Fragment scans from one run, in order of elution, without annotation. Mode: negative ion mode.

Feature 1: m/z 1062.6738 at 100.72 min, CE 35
1044.555 87
1026.669 5
818.356 3
812.547 50
794.564 100
776.555 11
720.545 4
470.386 5
452.381 6

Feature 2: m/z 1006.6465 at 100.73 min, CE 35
988.583 100
970.707 13
776.575 3
678.617 3
664.540 15
452.429 5
339.246 4

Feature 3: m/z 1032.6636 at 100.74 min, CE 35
1014.644 100
996.612 13
776.543 4
690.609 19
452.356 6
339.259 4

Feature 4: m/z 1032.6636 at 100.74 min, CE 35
1015.626 76
1014.672 100
997.624 10
996.576 12
794.475 3
691.621 11
690.575 21
452.371 6
339.267 7

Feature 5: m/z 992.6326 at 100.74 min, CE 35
976.581 31
975.645 100
958.637 4
957.618 9
665.617 14
664.552 6
651.542 4

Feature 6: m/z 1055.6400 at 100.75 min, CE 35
1037.676 52
1036.601 100
1019.694 7
1018.599 11
712.631 3
694.600 6
693.637 5
692.541 4

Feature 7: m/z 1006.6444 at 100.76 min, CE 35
988.615 100
970.646 14
664.505 18
452.362 4
339.347 4

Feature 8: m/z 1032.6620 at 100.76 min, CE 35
1014.622 100
996.644 17
690.515 19
452.466 5
339.279 5

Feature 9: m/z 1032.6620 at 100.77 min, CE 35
1015.618 100
1014.606 68
997.732 14
996.683 8
691.598 15
690.545 14
452.372 5
339.255 5

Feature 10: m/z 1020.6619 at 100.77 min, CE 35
1004.645 43
1003.646 100
986.632 6
985.660 13
777.506 3
680.588 5
679.551 14
678.592 6
452.415 3
339.256 3

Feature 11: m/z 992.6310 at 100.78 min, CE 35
976.622 35
975.589 100
958.709 4
957.632 11
666.560 3
665.528 16
664.586 7
651.610 4

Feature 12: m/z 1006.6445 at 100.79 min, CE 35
988.592 100
970.604 14
776.463 3
664.552 18
452.428 5
339.330 5

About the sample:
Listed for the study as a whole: food metagenome, blank sample
Acquired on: LTQ-FT (Thermo Fisher Scientific)
Sample: food: Natto; organism: food metagenome
Study: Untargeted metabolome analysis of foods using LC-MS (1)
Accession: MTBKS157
